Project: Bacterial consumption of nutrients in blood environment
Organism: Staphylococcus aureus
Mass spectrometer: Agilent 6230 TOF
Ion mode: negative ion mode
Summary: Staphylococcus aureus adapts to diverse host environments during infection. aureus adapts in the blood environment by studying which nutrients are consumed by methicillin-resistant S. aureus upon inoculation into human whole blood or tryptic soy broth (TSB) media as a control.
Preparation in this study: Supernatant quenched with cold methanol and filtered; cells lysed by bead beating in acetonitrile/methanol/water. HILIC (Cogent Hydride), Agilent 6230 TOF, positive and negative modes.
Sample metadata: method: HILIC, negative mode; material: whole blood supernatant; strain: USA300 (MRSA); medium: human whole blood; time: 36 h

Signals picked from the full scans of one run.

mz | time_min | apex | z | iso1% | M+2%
318.008 | 4.86 | 7.0e3 | - | - | -
241.972 | 4.86 | 6.9e3 | - | - | -
182.989 | 4.86 | 6.9e3 | - | - | -
510.880 | 4.88 | 1.2e4 | - | - | -
646.855 | 4.90 | 1.5e4 | - | - | -
316.016 | 4.90 | 1.3e4 | - | - | -
605.142 | 4.90 | 8.5e3 | - | - | -
1021.693 | 4.96 | 1.0e4 | - | - | -
549.079 | 5.03 | 1.9e4 | - | - | -
521.912 | 5.06 | 1.7e4 | - | - | -
1021.678 | 5.06 | 9.5e3 | - | - | -
1038.001 | 5.06 | 7.3e3 | - | - | -
316.012 | 5.08 | 1.5e4 | - | - | -
894.840 | 5.15 | 2.7e4 | 1 | 22 | -
962.827 | 5.15 | 2.5e4 | - | - | -
1166.789 | 5.15 | 2.0e4 | - | - | -
1025.801 | 5.15 | 1.1e4 | - | - | -
997.321 | 5.15 | 1.1e4 | - | - | -
759.369 | 5.15 | 9.6e3 | - | - | -
554.904 | 5.15 | 7.7e3 | - | - | -
1099.805 | 5.15 | 6.4e3 | - | - | -
1030.814 | 5.16 | 2.3e4 | 1 | 26 | -
895.342 | 5.16 | 1.0e4 | 2 | 59 | -
1133.797 | 5.16 | 1.0e4 | - | - | -
1085.802 | 5.16 | 6.9e3 | - | - | -
747.490 | 5.16 | 6.2e3 | - | - | -
622.890 | 5.18 | 2.6e4 | 1 | 19 | -
827.355 | 5.18 | 1.1e4 | 2 | 53 | -
1161.783 | 5.18 | 9.7e3 | - | - | -
951.507 | 5.18 | 6.7e3 | - | - | -
1098.801 | 5.20 | 2.1e4 | - | - | -
589.900 | 5.20 | 1.8e4 | - | - | -
963.330 | 5.20 | 9.8e3 | 2 | 68 | -
1167.790 | 5.20 | 7.3e3 | - | - | -
793.361 | 5.21 | 1.1e4 | - | - | -
861.348 | 5.21 | 1.0e4 | - | - | -
691.382 | 5.23 | 9.5e3 | 2 | 57 | -
1031.317 | 5.23 | 9.2e3 | 2 | 65 | -
1119.784 | 5.23 | 8.1e3 | - | - | -
1187.783 | 5.23 | 6.6e3 | 1 | 58 | -
1132.795 | 5.25 | 3.5e4 | - | - | -
725.374 | 5.25 | 1.0e4 | - | - | -
929.334 | 5.25 | 1.0e4 | 2 | 104 | -
1019.489 | 5.25 | 7.9e3 | - | - | -
690.878 | 5.26 | 3.4e4 | 1 | 16 | -
826.852 | 5.26 | 3.0e4 | - | - | -
453.925 | 5.26 | 1.3e4 | - | - | -
1065.308 | 5.26 | 9.6e3 | 2 | 97 | -
657.388 | 5.26 | 8.7e3 | - | - | -
1178.123 | 5.26 | 7.2e3 | - | - | -
1133.294 | 5.30 | 9.1e3 | - | - | -
136.987 | 5.30 | 6.7e3 | - | - | -
317.950 | 5.31 | 9.4e3 | - | - | -
1099.304 | 5.31 | 9.0e3 | - | - | -
1167.292 | 5.31 | 8.1e3 | - | - | -
779.860 | 5.31 | 6.5e3 | - | - | -
1087.475 | 5.33 | 7.3e3 | - | - | -
1155.465 | 5.33 | 6.4e3 | - | - | -
1110.136 | 5.36 | 6.9e3 | - | - | -
758.865 | 5.38 | 3.1e4 | - | - | -
170.945 | 5.38 | 6.5e3 | - | - | -
1042.148 | 5.40 | 7.1e3 | - | - | -
568.361 | 5.50 | 1.3e4 | 1 | 38 | -
636.348 | 5.50 | 1.1e4 | 1 | 40 | -
704.334 | 5.50 | 9.8e3 | 1 | 41 | -
772.323 | 5.50 | 8.6e3 | 1 | 42 | -
840.311 | 5.51 | 7.9e3 | - | - | -
908.296 | 5.53 | 6.9e3 | 1 | 44 | -
976.284 | 5.53 | 6.4e3 | 1 | 60 | -
1021.662 | 5.60 | 1.1e4 | - | - | -
658.889 | 5.60 | 7.0e3 | - | - | -
566.347 | 5.61 | 7.9e3 | - | - | -
240.086 | 5.63 | 7.1e3 | - | - | -
129.974 | 5.65 | 2.9e4 | - | - | -
136.984 | 5.65 | 1.0e4 | - | - | -
339.231 | 5.66 | 2.0e4 | - | - | -
182.987 | 5.68 | 7.1e3 | - | - | -
212.964 | 5.70 | 1.3e4 | - | - | -
812.279 | 5.71 | 1.6e4 | 1 | 46 | -
210.968 | 5.71 | 1.1e4 | - | - | -
144.922 | 5.71 | 9.9e3 | - | - | -
1021.678 | 5.71 | 9.7e3 | - | - | -
206.959 | 5.71 | 6.6e3 | - | - | -
540.329 | 5.73 | 3.4e4 | 1 | 30 | -
608.317 | 5.73 | 2.6e4 | 1 | 32 | -
744.291 | 5.73 | 2.0e4 | 1 | 37 | -
880.266 | 5.73 | 1.6e4 | 1 | 36 | -
948.252 | 5.73 | 1.5e4 | 1 | 32 | -
1152.214 | 5.73 | 1.4e4 | 1 | 40 | -
1016.239 | 5.73 | 1.3e4 | 1 | 39 | -
461.335 | 5.73 | 1.3e4 | - | - | -
306.917 | 5.73 | 6.4e3 | - | - | -
676.304 | 5.75 | 2.0e4 | 1 | 34 | -
1084.225 | 5.75 | 1.5e4 | 1 | 40 | -
215.020 | 5.75 | 9.3e3 | - | - | -
515.387 | 5.75 | 6.4e3 | 1 | 51 | -
145.976 | 5.76 | 7.5e3 | - | - | -
1006.530 | 5.76 | 7.4e3 | - | - | -
1074.515 | 5.76 | 6.5e3 | 1 | 40 | -
132.921 | 5.78 | 6.7e3 | - | - | -
197.962 | 5.80 | 1.4e4 | - | - | -
740.491 | 5.85 | 1.2e4 | 1 | 60 | -
181.976 | 5.86 | 1.4e4 | - | - | -
522.914 | 5.86 | 6.8e3 | - | - | -
170.945 | 5.88 | 7.6e3 | - | - | -
590.902 | 5.90 | 7.6e3 | - | - | -
1017.815 | 5.91 | 6.9e3 | - | - | -
198.016 | 5.91 | 6.6e3 | - | - | -
793.861 | 5.93 | 1.4e4 | - | - | -
711.874 | 5.93 | 6.9e3 | - | - | -
404.266 | 5.93 | 6.3e3 | - | - | -
813.853 | 5.95 | 7.6e3 | - | - | -
1153.790 | 5.95 | 6.6e3 | - | - | -
1051.810 | 5.96 | 7.2e3 | - | - | -
949.829 | 5.98 | 7.4e3 | - | - | -
651.871 | 6.01 | 9.3e3 | - | - | -
983.821 | 6.01 | 7.2e3 | - | - | -
623.416 | 6.01 | 6.9e3 | - | - | -
111.880 | 6.03 | 6.6e3 | - | - | -
182.984 | 6.03 | 6.3e3 | - | - | -
847.848 | 6.05 | 6.6e3 | - | - | -
881.841 | 6.06 | 6.8e3 | - | - | -
617.877 | 6.08 | 7.7e3 | 1 | 46 | -
889.826 | 6.10 | 1.0e4 | - | - | -
1022.797 | 6.10 | 6.4e3 | - | - | -
1059.795 | 6.11 | 9.7e3 | - | - | -
855.832 | 6.13 | 1.1e4 | - | - | -
821.839 | 6.13 | 1.1e4 | - | - | -
923.821 | 6.13 | 9.5e3 | - | - | -
1195.771 | 6.13 | 7.4e3 | - | - | -
714.843 | 6.15 | 1.5e4 | - | - | -
57.976 | 6.15 | 9.9e3 | - | - | -
1127.783 | 6.15 | 8.6e3 | 1 | 74 | 48
787.846 | 6.16 | 9.6e3 | - | - | -
719.858 | 6.16 | 9.3e3 | - | - | -
238.931 | 6.16 | 6.3e3 | - | - | -
753.852 | 6.18 | 1.0e4 | - | - | -
957.814 | 6.18 | 9.9e3 | 1 | 56 | -
685.864 | 6.18 | 8.4e3 | - | - | -
745.867 | 6.18 | 7.0e3 | - | - | -
814.473 | 6.20 | 2.1e4 | - | - | -
915.835 | 6.20 | 7.7e3 | - | - | -
779.857 | 6.20 | 7.1e3 | - | - | -
250.964 | 6.20 | 6.4e3 | - | - | -
578.868 | 6.21 | 1.6e4 | - | - | -
1174.780 | 6.21 | 1.1e4 | - | - | -
1093.789 | 6.21 | 9.3e3 | 1 | 65 | -
940.633 | 6.23 | 1.4e4 | 1 | 42 | -
991.808 | 6.23 | 8.9e3 | 1 | 69 | -
198.013 | 6.23 | 7.3e3 | - | - | -
1140.782 | 6.25 | 8.2e3 | - | - | -
815.478 | 6.25 | 7.4e3 | - | - | -
747.491 | 6.26 | 9.6e3 | - | - | -
970.817 | 6.28 | 1.2e4 | - | - | -
1106.793 | 6.28 | 1.2e4 | - | - | -
834.844 | 6.30 | 1.5e4 | - | - | -
1038.803 | 6.30 | 1.1e4 | - | - | -
1175.783 | 6.30 | 6.8e3 | - | - | -
1067.780 | 6.30 | 6.6e3 | - | - | -
698.870 | 6.31 | 1.8e4 | - | - | -
813.469 | 6.33 | 3.7e4 | - | - | -
1021.659 | 6.33 | 1.2e4 | - | - | -
1072.792 | 6.33 | 9.8e3 | - | - | -
1038.002 | 6.33 | 8.1e3 | - | - | -
306.918 | 6.33 | 7.9e3 | - | - | -
835.347 | 6.33 | 6.4e3 | 2 | 63 | -
902.831 | 6.35 | 1.5e4 | - | - | -
630.882 | 6.35 | 1.5e4 | 1 | 31 | -
868.831 | 6.35 | 1.3e4 | 1 | 29 | -
800.845 | 6.35 | 1.1e4 | - | - | -
936.818 | 6.35 | 1.1e4 | 1 | 33 | -
1004.807 | 6.35 | 1.1e4 | 1 | 35 | -
311.167 | 6.35 | 6.5e3 | - | - | -
1135.775 | 6.35 | 6.3e3 | 1 | 63 | -
931.807 | 6.35 | 6.2e3 | - | - | -
766.857 | 6.36 | 1.7e4 | 1 | 21 | -
732.856 | 6.36 | 1.3e4 | - | - | -
1182.765 | 6.36 | 7.3e3 | - | - | -
876.820 | 6.40 | 2.1e4 | - | - | -
1080.783 | 6.40 | 1.2e4 | 1 | 56 | 25
1148.770 | 6.40 | 9.9e3 | 1 | 51 | -
1114.774 | 6.40 | 7.0e3 | - | - | -
829.827 | 6.40 | 6.3e3 | - | - | -
944.807 | 6.41 | 2.1e4 | - | - | -
1012.794 | 6.41 | 1.5e4 | - | - | -
664.869 | 6.41 | 1.5e4 | - | - | -
918.804 | 6.41 | 1.1e4 | 1 | 43 | -
910.808 | 6.41 | 9.3e3 | 1 | 40 | -
978.797 | 6.41 | 8.8e3 | - | - | -
1122.765 | 6.41 | 7.9e3 | 1 | 51 | -
596.877 | 6.41 | 7.4e3 | - | - | -
1046.787 | 6.41 | 7.3e3 | - | - | -
1156.753 | 6.41 | 6.5e3 | 1 | 81 | -
1054.778 | 6.43 | 9.1e3 | 1 | 47 | -
986.790 | 6.43 | 8.9e3 | - | - | -
808.832 | 6.45 | 3.0e4 | 1 | 23 | 16
782.830 | 6.45 | 1.2e4 | - | - | -
850.818 | 6.45 | 1.1e4 | - | - | -
673.864 | 6.45 | 9.0e3 | - | - | -
1020.779 | 6.45 | 6.7e3 | - | - | -
774.835 | 6.46 | 1.0e4 | - | - | -
1164.739 | 6.46 | 9.1e3 | 1 | 49 | -
842.824 | 6.48 | 9.5e3 | 1 | 36 | -
1190.755 | 6.48 | 7.1e3 | - | - | -
1088.763 | 6.48 | 6.9e3 | - | - | -
706.848 | 6.50 | 1.0e4 | - | - | -
594.844 | 6.50 | 7.8e3 | - | - | -
537.890 | 6.50 | 6.6e3 | - | - | -
526.857 | 6.50 | 6.5e3 | - | - | -
868.817 | 6.50 | 6.3e3 | - | - | -
1096.753 | 6.51 | 9.8e3 | 1 | 47 | -
748.824 | 6.51 | 8.9e3 | - | - | -
638.864 | 6.51 | 8.2e3 | - | - | -
952.790 | 6.51 | 8.0e3 | 1 | 66 | -
1070.750 | 6.51 | 7.1e3 | - | - | -
606.871 | 6.51 | 6.8e3 | - | - | -
1028.767 | 6.53 | 1.1e4 | - | - | -
816.812 | 6.53 | 9.2e3 | 1 | 40 | -
884.802 | 6.53 | 7.9e3 | - | - | -
1138.737 | 6.53 | 7.1e3 | - | - | -
1062.754 | 6.53 | 7.0e3 | - | - | -
554.863 | 6.53 | 6.7e3 | - | - | -
1130.744 | 6.53 | 6.7e3 | 1 | 66 | -
1180.722 | 6.55 | 7.6e3 | 1 | 53 | -
1022.759 | 6.55 | 6.6e3 | - | - | -
960.780 | 6.56 | 1.4e4 | - | - | -
605.878 | 6.56 | 8.7e3 | - | - | -
934.775 | 6.56 | 8.1e3 | - | - | -
994.769 | 6.56 | 7.2e3 | 1 | 61 | -
1054.759 | 6.56 | 6.3e3 | - | - | -
926.766 | 6.60 | 8.6e3 | - | - | -
1002.761 | 6.60 | 8.6e3 | - | - | -
858.796 | 6.60 | 7.7e3 | - | - | -
538.883 | 6.60 | 6.8e3 | - | - | -
824.806 | 6.61 | 2.4e4 | 1 | 30 | 26
689.836 | 6.61 | 7.9e3 | - | - | -
1022.729 | 6.61 | 6.6e3 | - | - | -
756.819 | 6.63 | 3.2e4 | - | - | -
892.793 | 6.63 | 2.0e4 | 1 | 28 | -
680.840 | 6.63 | 1.0e4 | - | - | -
866.789 | 6.63 | 9.0e3 | - | - | -
976.755 | 6.65 | 1.3e4 | 1 | 39 | 34
662.829 | 6.65 | 1.0e4 | - | - | -
1119.704 | 6.65 | 6.5e3 | - | - | -
654.836 | 6.65 | 6.3e3 | - | - | -
900.773 | 6.66 | 7.1e3 | 1 | 60 | -
758.820 | 6.66 | 7.0e3 | - | - | -
688.831 | 6.68 | 3.6e4 | - | - | -
1044.740 | 6.68 | 1.0e4 | 1 | 52 | -
798.802 | 6.68 | 1.0e4 | - | - | -
730.815 | 6.70 | 1.2e4 | - | - | -
1112.725 | 6.70 | 8.5e3 | - | - | -
757.822 | 6.71 | 7.7e3 | - | - | -
554.856 | 6.75 | 7.7e3 | - | - | -
1196.683 | 6.75 | 6.6e3 | - | - | -
908.767 | 6.76 | 1.8e4 | 1 | 34 | -
654.828 | 6.76 | 8.7e3 | - | - | -
764.798 | 6.76 | 7.7e3 | - | - | -
950.751 | 6.76 | 7.3e3 | 1 | 62 | -
1010.741 | 6.76 | 6.9e3 | - | - | -
722.818 | 6.81 | 9.4e3 | - | - | -
882.763 | 6.81 | 7.2e3 | 1 | 70 | -
874.763 | 6.81 | 6.8e3 | - | - | -
840.780 | 6.83 | 2.6e4 | 1 | 26 | -
992.729 | 6.83 | 1.2e4 | 1 | 46 | -
942.735 | 6.83 | 7.2e3 | - | - | -
610.819 | 6.83 | 6.4e3 | - | - | -
638.833 | 6.86 | 8.6e3 | - | - | -
622.845 | 6.86 | 8.4e3 | - | - | -
581.525 | 6.88 | 9.0e3 | - | - | -
1120.714 | 6.88 | 8.7e3 | - | - | -
1128.701 | 6.88 | 8.2e3 | - | - | -
832.786 | 6.88 | 7.7e3 | - | - | -
842.782 | 6.88 | 6.6e3 | - | - | -
334.922 | 6.88 | 6.6e3 | - | - | -
706.810 | 6.90 | 9.7e3 | - | - | -
746.790 | 6.90 | 9.1e3 | - | - | -
790.793 | 6.91 | 8.5e3 | - | - | -
678.804 | 6.91 | 8.2e3 | - | - | -
621.851 | 6.91 | 6.7e3 | - | - | -
924.741 | 6.93 | 1.5e4 | - | - | -
773.796 | 6.93 | 8.1e3 | - | - | -
1060.715 | 6.95 | 8.8e3 | 1 | 61 | -
814.776 | 6.95 | 8.5e3 | 1 | 53 | -
705.809 | 6.95 | 7.6e3 | - | - | -
1026.714 | 6.95 | 6.8e3 | - | - | -
266.931 | 6.95 | 6.4e3 | - | - | -
552.857 | 6.96 | 3.7e4 | - | - | -
1038.002 | 6.96 | 7.7e3 | - | - | -
1144.679 | 6.98 | 6.7e3 | - | - | -
916.745 | 6.98 | 6.5e3 | - | - | -
704.805 | 7.00 | 3.1e4 | - | - | -
772.792 | 7.00 | 2.6e4 | - | - | -
856.754 | 7.00 | 1.8e4 | 1 | 36 | -
1076.691 | 7.00 | 8.1e3 | - | - | -
696.811 | 7.00 | 7.2e3 | - | - | -
780.771 | 7.00 | 6.4e3 | - | - | -
654.814 | 7.01 | 7.2e3 | - | - | -
722.802 | 7.03 | 8.3e3 | - | - | -
722.788 | 7.05 | 9.1e3 | - | - | -
1024.688 | 7.05 | 7.5e3 | 1 | 61 | -
898.738 | 7.05 | 6.9e3 | - | - | -
111.876 | 7.08 | 7.0e3 | - | - | -
789.770 | 7.08 | 6.8e3 | - | - | -
136.985 | 7.10 | 7.3e3 | - | - | -
830.751 | 7.10 | 6.9e3 | - | - | -
1010.715 | 7.10 | 6.3e3 | - | - | -
738.788 | 7.11 | 7.9e3 | - | - | -
874.744 | 7.11 | 7.3e3 | - | - | -
1008.703 | 7.13 | 9.8e3 | 1 | 47 | -
890.735 | 7.13 | 6.9e3 | - | - | -
670.801 | 7.15 | 6.6e3 | - | - | -
790.772 | 7.16 | 1.0e4 | - | - | -
858.762 | 7.16 | 7.1e3 | - | - | -
637.824 | 7.16 | 6.3e3 | - | - | -
1038.002 | 7.18 | 8.5e3 | - | - | -
266.934 | 7.18 | 7.8e3 | - | - | -
266.931 | 7.20 | 6.7e3 | - | - | -
788.766 | 7.21 | 2.4e4 | - | - | -
940.703 | 7.23 | 1.4e4 | 1 | 41 | -
670.791 | 7.23 | 7.1e3 | - | - | -
215.020 | 7.25 | 8.7e3 | - | - | -
712.785 | 7.25 | 6.6e3 | - | - | -
1024.674 | 7.26 | 1.1e4 | - | - | -
301.067 | 7.26 | 8.5e3 | - | - | -
754.763 | 7.26 | 7.0e3 | - | - | -
653.797 | 7.26 | 6.7e3 | - | - | -
540.329 | 7.30 | 1.3e4 | 1 | 32 | -
1021.655 | 7.30 | 1.1e4 | - | - | -
1042.659 | 7.33 | 6.6e3 | - | - | -
1176.620 | 7.33 | 6.6e3 | - | - | -
350.894 | 7.35 | 8.5e3 | - | - | -
1022.630 | 7.36 | 8.0e3 | - | - | -
686.762 | 7.38 | 7.3e3 | - | - | -
231.944 | 7.40 | 9.8e3 | - | - | -
316.011 | 7.41 | 1.3e4 | - | - | -
181.048 | 7.41 | 1.0e4 | - | - | -
233.942 | 7.43 | 7.5e3 | - | - | -
1058.638 | 7.43 | 6.8e3 | - | - | -
922.672 | 7.43 | 6.3e3 | - | - | -
602.780 | 7.45 | 8.9e3 | - | - | -
812.717 | 7.45 | 6.7e3 | - | - | -
493.016 | 7.48 | 9.9e3 | - | - | -
1023.632 | 7.48 | 6.6e3 | - | - | -
668.766 | 7.50 | 2.7e4 | - | - | -
301.000 | 7.50 | 2.2e4 | - | - | -
836.689 | 7.50 | 1.5e4 | - | - | -
686.754 | 7.50 | 7.6e3 | - | - | -
990.655 | 7.50 | 7.4e3 | 1 | 50 | -
684.740 | 7.51 | 1.5e4 | - | - | -
532.791 | 7.51 | 1.4e4 | - | - | -
768.704 | 7.51 | 1.1e4 | 1 | 33 | -
838.703 | 7.51 | 1.0e4 | - | - | -
1126.621 | 7.51 | 6.4e3 | - | - | -
670.770 | 7.53 | 1.2e4 | - | - | -
380.843 | 7.53 | 1.1e4 | - | - | -
616.753 | 7.53 | 8.2e3 | - | - | -
534.791 | 7.53 | 6.8e3 | - | - | -
302.999 | 7.55 | 1.1e4 | - | - | -
713.473 | 7.55 | 7.5e3 | - | - | -
364.868 | 7.56 | 3.4e4 | - | - | -
212.920 | 7.56 | 3.2e4 | - | - | -
516.817 | 7.56 | 2.8e4 | 1 | 14 | -
791.488 | 7.56 | 2.0e4 | 1 | 44 | -
448.830 | 7.56 | 2.0e4 | - | - | -
434.855 | 7.56 | 9.7e3 | - | - | -
1056.627 | 7.56 | 8.6e3 | - | - | -
1004.621 | 7.56 | 6.4e3 | - | - | -
1072.608 | 7.56 | 6.3e3 | - | - | -
920.654 | 7.58 | 1.0e4 | - | - | -
922.663 | 7.58 | 7.5e3 | - | - | -
752.727 | 7.61 | 2.1e4 | 1 | 31 | -
754.740 | 7.61 | 1.0e4 | - | - | -
940.688 | 7.61 | 9.9e3 | - | - | -
296.881 | 7.63 | 1.7e4 | - | - | -
904.676 | 7.63 | 1.5e4 | 1 | 37 | -
988.640 | 7.63 | 9.3e3 | - | - | -
686.751 | 7.63 | 8.2e3 | - | - | -
1124.616 | 7.63 | 7.5e3 | - | - | -
852.669 | 7.63 | 7.1e3 | - | - | -
669.772 | 7.63 | 6.4e3 | - | - | -
846.725 | 7.65 | 7.7e3 | - | - | -
854.691 | 7.66 | 7.6e3 | - | - | -
906.685 | 7.68 | 9.7e3 | - | - | -
366.868 | 7.68 | 8.4e3 | - | - | -
820.715 | 7.70 | 2.3e4 | 1 | 37 | 52
956.689 | 7.70 | 1.3e4 | - | - | -
972.663 | 7.70 | 1.2e4 | - | - | -
738.757 | 7.70 | 1.2e4 | - | - | -
518.816 | 7.70 | 1.0e4 | - | - | -
890.709 | 7.70 | 9.7e3 | - | - | -
450.829 | 7.70 | 7.8e3 | - | - | -
432.856 | 7.71 | 3.4e4 | - | - | -
600.779 | 7.71 | 2.1e4 | 1 | 21 | -
282.906 | 7.71 | 9.4e3 | - | - | -
586.804 | 7.75 | 1.1e4 | - | - | -
502.843 | 7.75 | 9.9e3 | - | - | -
770.722 | 7.75 | 8.1e3 | - | - | -
922.675 | 7.76 | 7.7e3 | - | - | -
1140.592 | 7.76 | 6.3e3 | - | - | -
